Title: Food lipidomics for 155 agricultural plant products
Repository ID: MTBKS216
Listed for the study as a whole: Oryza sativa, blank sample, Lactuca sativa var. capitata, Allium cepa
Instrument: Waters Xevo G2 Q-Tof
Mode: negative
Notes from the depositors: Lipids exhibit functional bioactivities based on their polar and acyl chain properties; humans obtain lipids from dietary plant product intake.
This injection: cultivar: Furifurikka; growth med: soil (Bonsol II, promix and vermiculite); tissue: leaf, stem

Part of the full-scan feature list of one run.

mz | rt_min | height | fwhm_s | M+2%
187.9437 | 6.38 | 1.9e2 | 7 | -
1083.7727 | 6.39 | 3.8e2 | 4 | -
180.8428 | 6.41 | 4.5e2 | 4 | -
1441.9060 | 6.41 | 1.6e2 | 6 | -
1126.7209 | 6.42 | 2.4e2 | 4 | -
137.0360 | 6.42 | 2.1e2 | 4 | -
1073.7444 | 6.43 | 3.9e2 | 6 | -
148.0538 | 6.43 | 1.9e2 | 3 | -
1008.7663 | 6.44 | 6.4e2 | 2 | -
1090.7593 | 6.45 | 4.0e2 | 2 | -
575.5042 | 6.46 | 2.2e2 | 4 | -
137.0104 | 6.46 | 1.9e2 | 8 | -
755.6570 | 6.46 | 4.9e2 | 3 | -
322.7163 | 6.46 | 3.0e2 | 6 | -
1034.7977 | 6.46 | 1.7e2 | 3 | -
144.8803 | 6.46 | 3.7e2 | 3 | -
900.6969 | 6.46 | 2.8e2 | 2 | -
886.6937 | 6.46 | 2.4e2 | 4 | -
320.7196 | 6.46 | 1.9e2 | 2 | -
756.6484 | 6.46 | 1.8e2 | 2 | -
915.6975 | 6.47 | 5.8e2 | 2 | -
123.0573 | 6.47 | 2.1e2 | 4 | -
124.0522 | 6.47 | 2.1e2 | 1 | -
937.5374 | 6.48 | 3.2e2 | 2 | -
793.4328 | 6.48 | 2.7e2 | 5 | -
873.6769 | 6.48 | 4.1e2 | 4 | -
199.8088 | 6.48 | 2.2e2 | 2 | -
914.6866 | 6.49 | 6.4e2 | 8 | -
1094.7689 | 6.49 | 3.4e2 | 6 | -
1103.7079 | 6.49 | 2.2e2 | 2 | -
678.5333 | 6.49 | 1.7e2 | 2 | -
485.2837 | 6.49 | 1.8e2 | 3 | -
1130.7476 | 6.50 | 2.6e2 | 2 | -
100.9356 | 6.50 | 2.0e2 | 1 | -
1033.7825 | 6.50 | 6.8e2 | 6 | -
696.4767 | 6.50 | 5.3e2 | 2 | -
886.6748 | 6.50 | 3.8e2 | 4 | -
1441.9425 | 6.50 | 2.0e2 | 1 | -
764.6112 | 6.51 | 6.6e2 | 5 | -
199.8025 | 6.51 | 5.9e2 | 1 | -
791.4020 | 6.51 | 1.8e2 | 2 | -
846.7066 | 6.51 | 6.3e2 | 2 | -
842.5832 | 6.51 | 2.2e2 | 1 | -
224.8999 | 6.51 | 1.7e2 | 2 | -
697.4775 | 6.51 | 6.9e2 | 1 | -
966.6484 | 6.51 | 1.6e2 | 2 | -
669.4559 | 6.52 | 4.7e2 | 5 | -
845.7103 | 6.52 | 6.6e2 | 2 | -
900.7100 | 6.53 | 2.9e2 | 1 | -
142.8826 | 6.53 | 2.8e2 | 2 | -
881.6839 | 6.53 | 2.5e2 | 1 | -
187.9418 | 6.53 | 2.2e2 | 3 | -
875.6571 | 6.53 | 1.6e2 | 2 | -
885.6770 | 6.53 | 4.5e2 | 1 | -
691.4406 | 6.53 | 2.8e2 | 6 | -
180.8431 | 6.54 | 5.4e2 | 2 | -
886.6655 | 6.54 | 2.2e2 | 1 | -
195.8077 | 6.54 | 2.9e2 | 2 | -
691.4284 | 6.54 | 2.4e2 | 3 | -
826.5576 | 6.55 | 3.6e2 | 3 | -
616.5523 | 6.55 | 3.1e2 | 3 | -
842.5885 | 6.55 | 3.0e2 | 3 | -
653.5772 | 6.55 | 2.8e2 | 5 | -
144.8826 | 6.55 | 2.2e2 | 3 | -
137.0120 | 6.55 | 2.2e2 | 3 | -
891.6752 | 6.55 | 1.8e2 | 2 | -
542.5294 | 6.55 | 5.5e2 | 1 | -
148.0496 | 6.55 | 2.2e2 | 4 | -
791.4133 | 6.55 | 2.0e2 | 3 | -
899.6951 | 6.56 | 6.5e2 | 3 | -
846.7200 | 6.56 | 2.8e2 | 1 | -
694.4466 | 6.56 | 6.7e2 | 5 | -
1057.7837 | 6.56 | 5.2e2 | 2 | -
1442.9133 | 6.56 | 3.2e2 | 1 | -
1033.8028 | 6.56 | 1.8e2 | 4 | -
764.6202 | 6.56 | 6.0e2 | 3 | -
1057.8025 | 6.56 | 4.9e2 | 2 | -
142.8822 | 6.56 | 2.7e2 | 8 | -
673.4769 | 6.56 | 2.6e2 | 2 | -
1059.7888 | 6.56 | 2.4e2 | 1 | -
887.6913 | 6.56 | 2.2e2 | 1 | -
533.4929 | 6.57 | 6.7e2 | 5 | -
673.4673 | 6.57 | 2.8e2 | 3 | -
871.6347 | 6.57 | 1.6e2 | 1 | -
672.4720 | 6.58 | 6.0e2 | 6 | -
1058.8030 | 6.58 | 5.2e2 | 2 | -
195.8145 | 6.58 | 3.2e2 | 6 | -
1444.9251 | 6.58 | 4.3e2 | 4 | -
741.6856 | 6.58 | 3.4e2 | 2 | -
320.7149 | 6.58 | 3.1e2 | 2 | -
485.2846 | 6.58 | 2.3e2 | 6 | -
819.5459 | 6.58 | 2.1e2 | 1 | -
1441.8874 | 6.58 | 1.9e2 | 2 | -
900.7022 | 6.59 | 3.4e2 | 2 | -
696.4801 | 6.59 | 6.5e2 | 4 | -
1019.7657 | 6.59 | 4.9e2 | 2 | -
731.6608 | 6.59 | 2.6e2 | 4 | -
763.6217 | 6.59 | 2.6e2 | 1 | -
757.6735 | 6.59 | 4.6e2 | 3 | -
802.5591 | 6.59 | 2.2e2 | 3 | -
669.4608 | 6.60 | 5.0e2 | 3 | -
123.0573 | 6.60 | 1.8e2 | 2 | -
730.6476 | 6.60 | 4.4e2 | 2 | -
952.5139 | 6.60 | 1.9e2 | 4 | -
914.6899 | 6.61 | 3.9e2 | 4 | -
1441.9001 | 6.61 | 2.2e2 | 1 | -
1006.7552 | 6.61 | 3.8e2 | 3 | -
937.5207 | 6.62 | 4.9e2 | 6 | -
627.5658 | 6.62 | 3.4e2 | 4 | -
139.0094 | 6.62 | 2.5e2 | 2 | -
899.6929 | 6.62 | 2.6e2 | 1 | -
543.5348 | 6.63 | 5.2e2 | 5 | -
741.6883 | 6.63 | 3.4e2 | 3 | -
769.4339 | 6.63 | 2.7e2 | 1 | -
669.4479 | 6.63 | 6.0e2 | 4 | -
1058.7993 | 6.63 | 4.9e2 | 3 | -
696.4629 | 6.63 | 4.4e2 | 2 | -
734.4645 | 6.63 | 2.2e2 | 4 | -
320.7226 | 6.63 | 1.8e2 | 3 | -
617.5484 | 6.64 | 4.5e2 | 3 | -
694.4578 | 6.64 | 4.3e2 | 3 | -
890.6796 | 6.64 | 3.1e2 | 2 | -
699.4961 | 6.64 | 2.1e2 | 1 | -
692.4372 | 6.64 | 1.9e2 | 3 | -
669.4542 | 6.64 | 5.9e2 | 4 | -
697.4889 | 6.64 | 4.9e2 | 6 | -
773.6648 | 6.64 | 4.4e2 | 4 | -
938.5302 | 6.64 | 3.7e2 | 3 | -
195.8077 | 6.64 | 3.6e2 | 3 | -
144.8853 | 6.64 | 3.5e2 | 2 | -
793.4324 | 6.64 | 3.1e2 | 1 | -
905.6991 | 6.64 | 2.0e2 | 1 | -
1057.7854 | 6.65 | 4.8e2 | 2 | -
916.7126 | 6.65 | 2.6e2 | 4 | -
197.8125 | 6.65 | 3.5e2 | 2 | -
618.5611 | 6.65 | 2.6e2 | 2 | -
914.6739 | 6.66 | 4.4e2 | 2 | -
543.5419 | 6.66 | 4.0e2 | 4 | -
774.6594 | 6.66 | 3.7e2 | 2 | -
800.6904 | 6.66 | 2.3e2 | 4 | -
772.6618 | 6.66 | 6.6e2 | 2 | -
1444.9273 | 6.66 | 6.0e2 | 3 | -
800.6740 | 6.66 | 3.6e2 | 2 | -
904.6753 | 6.66 | 3.3e2 | 1 | -
680.5502 | 6.66 | 1.8e2 | 5 | -
782.6771 | 6.67 | 5.8e2 | 3 | -
199.8074 | 6.67 | 2.5e2 | 2 | -
782.6909 | 6.67 | 5.8e2 | 4 | -
916.6949 | 6.67 | 3.5e2 | 1 | -
106.0418 | 6.67 | 2.7e2 | 5 | -
799.6826 | 6.68 | 5.0e2 | 3 | -
915.7109 | 6.68 | 3.8e2 | 1 | -
144.8824 | 6.68 | 2.9e2 | 4 | -
791.4140 | 6.68 | 2.0e2 | 2 | -
148.0496 | 6.68 | 1.9e2 | 2 | -
320.7209 | 6.68 | 1.6e2 | 3 | -
1085.8147 | 6.69 | 2.8e2 | 3 | -
698.4882 | 6.69 | 1.9e2 | 8 | -
670.4523 | 6.69 | 2.5e2 | 2 | -
871.6306 | 6.69 | 1.7e2 | 3 | -
694.4530 | 6.69 | 4.4e2 | 1 | -
917.6989 | 6.69 | 1.7e2 | 4 | -
913.7181 | 6.70 | 4.7e2 | 6 | -
148.0517 | 6.70 | 3.2e2 | 2 | -
849.6091 | 6.71 | 2.0e2 | 2 | -
1441.9139 | 6.71 | 1.7e2 | 3 | -
756.4484 | 6.71 | 2.9e2 | 1 | -
734.4647 | 6.71 | 2.7e2 | 2 | -
142.8841 | 6.71 | 1.8e2 | 3 | -
451.4552 | 6.72 | 4.9e2 | 1 | -
793.4346 | 6.72 | 2.3e2 | 1 | -
199.8035 | 6.72 | 1.6e2 | 2 | -
670.4607 | 6.72 | 1.6e2 | 1 | -
694.4560 | 6.73 | 3.8e2 | 3 | -
697.4790 | 6.74 | 5.1e2 | 6 | -
1445.9237 | 6.74 | 4.1e2 | 2 | -
137.0257 | 6.74 | 2.3e2 | 2 | -
123.0569 | 6.74 | 2.5e2 | 4 | -
696.4619 | 6.74 | 6.7e2 | 3 | -
672.4720 | 6.74 | 6.2e2 | 5 | -
1035.7786 | 6.74 | 1.6e2 | 1 | -
829.6505 | 6.74 | 1.5e2 | 3 | -
842.5838 | 6.75 | 3.3e2 | 3 | -
939.5371 | 6.75 | 3.1e2 | 2 | -
125.0367 | 6.75 | 1.9e2 | 2 | -
534.5018 | 6.76 | 5.0e2 | 3 | -
137.0121 | 6.76 | 2.6e2 | 2 | -
195.8105 | 6.76 | 3.3e2 | 4 | -
669.4511 | 6.77 | 6.4e2 | 3 | -
673.4774 | 6.77 | 3.7e2 | 1 | -
756.4431 | 6.77 | 2.2e2 | 3 | -
197.8053 | 6.78 | 4.1e2 | 4 | -
735.4772 | 6.78 | 1.6e2 | 2 | -
320.7129 | 6.78 | 2.0e2 | 2 | -
937.5359 | 6.78 | 5.6e2 | 4 | -
951.5241 | 6.78 | 1.7e2 | 3 | -
1005.7590 | 6.79 | 2.5e2 | 7 | -
219.8435 | 6.79 | 1.7e2 | 2 | -
187.9404 | 6.79 | 1.6e2 | 1 | -
162.8392 | 6.79 | 1.6e2 | 2 | -
1443.9282 | 6.79 | 5.6e2 | 5 | -
124.0488 | 6.79 | 2.7e2 | 1 | -
699.4841 | 6.79 | 2.3e2 | 2 | -
322.7142 | 6.79 | 2.0e2 | 5 | -
670.4653 | 6.80 | 3.0e2 | 2 | -
697.4692 | 6.80 | 3.5e2 | 3 | -
791.4168 | 6.80 | 3.2e2 | 1 | -
106.0399 | 6.80 | 2.4e2 | 1 | -
952.5265 | 6.80 | 1.8e2 | 3 | -
1131.7710 | 6.80 | 1.7e2 | 1 | -
734.4735 | 6.80 | 1.7e2 | 2 | -
938.5392 | 6.81 | 4.3e2 | 11 | -
199.8064 | 6.81 | 1.9e2 | 6 | -
144.8787 | 6.81 | 2.0e2 | 2 | -
1133.7424 | 6.82 | 2.0e2 | 1 | -
770.4400 | 6.82 | 1.8e2 | 3 | -
672.4708 | 6.82 | 6.5e2 | 2 | -
1443.9498 | 6.82 | 6.0e2 | 2 | -
1131.7443 | 6.82 | 3.8e2 | 2 | -
784.7109 | 6.82 | 2.4e2 | 2 | -
505.4947 | 6.83 | 2.9e2 | 3 | -
916.7054 | 6.83 | 2.7e2 | 1 | -
1059.8007 | 6.83 | 2.6e2 | 2 | -
221.8392 | 6.83 | 1.8e2 | 2 | -
1444.9156 | 6.83 | 4.3e2 | 1 | -
142.8841 | 6.83 | 3.2e2 | 3 | -
123.0514 | 6.83 | 2.4e2 | 2 | -
793.4332 | 6.83 | 1.6e2 | 1 | -
1446.9516 | 6.83 | 6.9e2 | 3 | -
320.7147 | 6.83 | 3.3e2 | 2 | -
137.0042 | 6.83 | 2.6e2 | 1 | -
951.4965 | 6.83 | 1.8e2 | 1 | -
842.5908 | 6.84 | 3.2e2 | 4 | -
699.4994 | 6.85 | 3.1e2 | 1 | -
952.4982 | 6.85 | 3.0e2 | 2 | -
1467.9385 | 6.85 | 2.1e2 | 2 | -
1443.9438 | 6.85 | 5.0e2 | 4 | -
1062.7973 | 6.86 | 3.1e2 | 5 | -
195.8091 | 6.87 | 4.0e2 | 1 | -
1447.9333 | 6.87 | 3.6e2 | 2 | -
673.4813 | 6.87 | 3.5e2 | 1 | -
791.4243 | 6.87 | 2.4e2 | 4 | -
322.7186 | 6.87 | 2.0e2 | 2 | -
1444.9357 | 6.87 | 5.3e2 | 3 | -
1059.8098 | 6.87 | 3.0e2 | 4 | -
758.4756 | 6.87 | 2.4e2 | 1 | -
951.5204 | 6.87 | 2.0e2 | 2 | -
802.5689 | 6.88 | 2.5e2 | 2 | -
1061.7928 | 6.88 | 4.5e2 | 1 | -
842.5951 | 6.88 | 3.0e2 | 1 | -
763.6028 | 6.88 | 2.1e2 | 2 | -
794.4390 | 6.88 | 1.7e2 | 2 | -
697.4789 | 6.88 | 3.9e2 | 3 | -
846.7135 | 6.88 | 3.8e2 | 1 | -
670.4533 | 6.88 | 3.5e2 | 1 | -
137.0107 | 6.88 | 1.9e2 | 3 | -
1051.7547 | 6.89 | 3.0e2 | 4 | -
605.5822 | 6.89 | 2.1e2 | 3 | -
870.6298 | 6.89 | 2.4e2 | 2 | -
769.4262 | 6.89 | 2.1e2 | 3 | -
691.4372 | 6.90 | 3.5e2 | 4 | -
199.8035 | 6.90 | 3.0e2 | 2 | -
945.5267 | 6.90 | 1.7e2 | 1 | -
813.4003 | 6.90 | 1.7e2 | 2 | -
124.0515 | 6.90 | 1.9e2 | 4 | -
696.4753 | 6.90 | 6.5e2 | 2 | -
845.6986 | 6.90 | 5.2e2 | 2 | -
1544.9398 | 6.90 | 2.5e2 | 2 | -
534.5054 | 6.91 | 2.3e2 | 4 | -
669.4542 | 6.91 | 6.3e2 | 10 | -
197.8070 | 6.91 | 4.4e2 | 6 | -
1447.9530 | 6.92 | 4.7e2 | 2 | -
142.8814 | 6.92 | 2.8e2 | 3 | -
320.7196 | 6.92 | 2.2e2 | 3 | -
914.7043 | 6.92 | 2.5e2 | 1 | -
148.0520 | 6.92 | 1.6e2 | 2 | -
144.8820 | 6.93 | 3.8e2 | 1 | -
670.4658 | 6.93 | 3.6e2 | 1 | -
937.5302 | 6.93 | 2.6e2 | 1 | -
1088.8070 | 6.93 | 1.6e2 | 2 | -
430.6293 | 6.93 | 1.6e2 | 1 | -
137.0070 | 6.93 | 2.2e2 | 2 | -
1038.8221 | 6.93 | 1.7e2 | 3 | -
579.5719 | 6.94 | 4.3e2 | 2 | -
791.4224 | 6.94 | 3.0e2 | 2 | -
729.4147 | 6.94 | 2.3e2 | 1 | -
1445.9628 | 6.94 | 6.6e2 | 2 | -
696.4678 | 6.94 | 5.7e2 | 2 | -
485.2832 | 6.94 | 2.4e2 | 4 | -
322.7119 | 6.94 | 1.8e2 | 2 | -
106.0398 | 6.95 | 2.2e2 | 2 | -
121.0362 | 6.95 | 1.6e2 | 2 | -
195.8119 | 6.95 | 3.1e2 | 2 | -
698.4840 | 6.95 | 1.6e2 | 4 | -
937.5427 | 6.95 | 3.6e2 | 2 | -
864.6134 | 6.95 | 2.6e2 | 1 | -
697.4794 | 6.96 | 4.7e2 | 2 | -
144.8849 | 6.96 | 4.6e2 | 1 | -
1444.9261 | 6.96 | 2.9e2 | 2 | -
951.5162 | 6.97 | 2.6e2 | 1 | -
199.8017 | 6.97 | 2.4e2 | 1 | -
699.5018 | 6.97 | 2.1e2 | 2 | -
1467.9391 | 6.97 | 1.8e2 | 1 | -
937.5344 | 6.98 | 5.0e2 | 3 | -
123.0566 | 6.98 | 3.0e2 | 1 | -
219.8429 | 6.98 | 2.2e2 | 2 | -
758.4755 | 6.98 | 3.5e2 | 2 | -
670.4537 | 6.99 | 4.6e2 | 1 | -
769.4284 | 6.99 | 3.4e2 | 4 | -
714.5130 | 6.99 | 3.4e2 | 2 | -
870.6126 | 6.99 | 2.0e2 | 2 | -
694.4579 | 6.99 | 5.1e2 | 2 | -
1037.8182 | 6.99 | 2.1e2 | 3 | -
139.0035 | 6.99 | 1.6e2 | 2 | -
1443.9333 | 7.00 | 3.7e2 | 2 | -
671.5691 | 7.00 | 2.6e2 | 3 | -
148.0528 | 7.00 | 1.7e2 | 2 | -
672.4676 | 7.00 | 6.9e2 | 4 | -
793.4386 | 7.00 | 3.6e2 | 2 | -
547.5122 | 7.00 | 1.7e2 | 2 | -
182.8429 | 7.00 | 1.7e2 | 2 | -
953.5219 | 7.00 | 1.6e2 | 2 | -
322.7170 | 7.00 | 4.4e2 | 1 | -
673.5685 | 7.00 | 1.8e2 | 2 | -
870.6320 | 7.01 | 1.7e2 | 2 | -
756.4384 | 7.01 | 1.6e2 | 2 | -
669.4510 | 7.02 | 6.0e2 | 10 | -
1448.9473 | 7.02 | 2.8e2 | 3 | -
1038.8343 | 7.02 | 1.8e2 | 3 | -
826.5539 | 7.03 | 4.4e2 | 2 | -
670.4518 | 7.03 | 3.3e2 | 1 | -
1449.9832 | 7.03 | 2.9e2 | 2 | -
599.5468 | 7.03 | 2.4e2 | 4 | -
927.7357 | 7.03 | 2.3e2 | 2 | -
909.4490 | 7.03 | 1.6e2 | 2 | -
106.0389 | 7.04 | 4.2e2 | 2 | -
842.5988 | 7.04 | 2.2e2 | 2 | -
783.5861 | 7.05 | 3.6e2 | 4 | -
870.6209 | 7.05 | 2.9e2 | 1 | -
747.5997 | 7.05 | 1.6e2 | 3 | -
144.8804 | 7.05 | 4.2e2 | 2 | -
1444.9211 | 7.05 | 4.0e2 | 1 | -
195.8099 | 7.05 | 3.8e2 | 1 | -
574.5353 | 7.05 | 3.6e2 | 2 | -
134.0383 | 7.05 | 2.6e2 | 1 | -
915.7324 | 7.06 | 3.6e2 | 1 | -
734.4672 | 7.06 | 2.2e2 | 3 | -
842.5806 | 7.06 | 2.1e2 | 3 | -
125.0360 | 7.06 | 1.6e2 | 2 | -
1421.9518 | 7.06 | 2.3e2 | 2 | -
134.0347 | 7.06 | 1.8e2 | 8 | -
871.6271 | 7.07 | 2.2e2 | 1 | -
322.7167 | 7.07 | 3.6e2 | 2 | -
692.4406 | 7.07 | 3.0e2 | 2 | -
870.6381 | 7.07 | 2.2e2 | 1 | -
320.7107 | 7.07 | 4.9e2 | 2 | -
195.8039 | 7.07 | 2.8e2 | 1 | -
646.5766 | 7.07 | 1.6e2 | 2 | -
671.5862 | 7.08 | 2.8e2 | 2 | -
939.5289 | 7.08 | 2.3e2 | 4 | -
1037.7865 | 7.08 | 6.6e2 | 2 | -
197.8111 | 7.08 | 4.8e2 | 3 | -
938.5358 | 7.08 | 2.3e2 | 2 | -
1421.9827 | 7.08 | 1.9e2 | 2 | -
915.7293 | 7.09 | 6.4e2 | 2 | -
1445.9633 | 7.09 | 4.7e2 | 2 | -
574.5275 | 7.09 | 3.8e2 | 3 | -
142.8808 | 7.10 | 3.4e2 | 3 | -
1037.8004 | 7.10 | 3.0e2 | 2 | -
802.5716 | 7.10 | 2.4e2 | 3 | -
916.7297 | 7.11 | 6.8e2 | 3 | -
905.7050 | 7.11 | 3.0e2 | 2 | -
645.5554 | 7.11 | 2.6e2 | 2 | -
562.5210 | 7.11 | 3.8e2 | 2 | -
871.6297 | 7.11 | 2.4e2 | 2 | -
769.4228 | 7.11 | 2.2e2 | 3 | -
180.8399 | 7.11 | 7.0e2 | 2 | -
697.4795 | 7.11 | 5.2e2 | 4 | -
144.8792 | 7.11 | 2.7e2 | 2 | -
680.5478 | 7.12 | 3.7e2 | 1 | -
793.6039 | 7.12 | 2.0e2 | 1 | -
831.6497 | 7.12 | 2.7e2 | 3 | -
842.5951 | 7.12 | 2.4e2 | 4 | -
1063.8094 | 7.13 | 3.2e2 | 2 | -
124.0505 | 7.13 | 2.7e2 | 2 | -
870.6214 | 7.13 | 2.2e2 | 3 | -
137.0111 | 7.13 | 1.6e2 | 2 | -
937.5443 | 7.14 | 3.2e2 | 3 | -
1443.9272 | 7.14 | 3.7e2 | 4 | -
1421.9541 | 7.15 | 2.1e2 | 3 | -
691.4371 | 7.15 | 3.2e2 | 3 | -
197.8114 | 7.15 | 3.0e2 | 3 | -
1449.9761 | 7.15 | 2.5e2 | 2 | -
857.6796 | 7.16 | 3.2e2 | 4 | -
322.7229 | 7.16 | 2.1e2 | 3 | -
573.5120 | 7.16 | 1.8e2 | 1 | -
758.4799 | 7.16 | 1.7e2 | 2 | -
197.8074 | 7.16 | 4.2e2 | 3 | -
320.7183 | 7.16 | 4.0e2 | 2 | -
199.8082 | 7.16 | 2.0e2 | 2 | -
